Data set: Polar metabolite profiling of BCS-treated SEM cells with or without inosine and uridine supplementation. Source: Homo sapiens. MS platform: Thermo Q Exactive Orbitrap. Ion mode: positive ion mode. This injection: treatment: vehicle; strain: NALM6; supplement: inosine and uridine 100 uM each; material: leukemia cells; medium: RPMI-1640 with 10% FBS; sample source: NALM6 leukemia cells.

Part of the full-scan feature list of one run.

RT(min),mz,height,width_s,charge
10.78,155.081,8.5e4,52,-
10.78,458.307,7.3e4,111,-
10.78,118.090,6.8e4,13,-
10.78,425.084,6.8e4,8,-
10.80,230.175,1.0e5,102,-
10.80,72.044,6.1e4,27,-
10.80,227.212,5.6e4,9,-
10.82,238.038,3.1e5,14,-
10.82,340.079,2.7e5,9,-
10.82,618.574,1.1e5,9,-
10.82,269.211,6.7e4,15,-
10.82,162.040,6.3e4,31,-
10.82,159.157,5.8e4,9,-
10.84,477.085,2.4e5,33,-
10.84,598.000,1.7e5,27,-
10.84,444.079,1.5e5,15,-
10.84,450.065,1.4e5,25,-
10.84,246.001,7.7e4,27,-
10.84,426.103,7.1e4,20,-
10.84,114.066,6.0e4,26,-
10.85,364.098,7.2e5,14,-
10.85,746.098,2.8e5,15,1
10.85,568.094,6.6e4,14,-
10.85,758.567,5.7e4,16,-
10.85,407.081,5.5e4,19,-
10.87,291.032,3.2e5,15,-
10.87,338.071,2.6e5,23,-
10.87,427.100,2.2e5,33,-
10.87,230.027,1.6e5,36,-
10.87,445.110,1.2e5,32,-
10.87,392.062,1.2e5,41,-
10.87,449.034,1.1e5,13,-
10.87,705.794,9.6e4,12,-
10.87,214.032,7.3e4,55,-
10.87,761.991,6.4e4,5,-
10.87,100.076,6.3e4,27,-
10.87,349.016,5.8e4,11,-
10.87,298.077,5.8e4,6,-
10.87,142.086,5.0e4,9,-
10.89,303.032,2.3e5,14,-
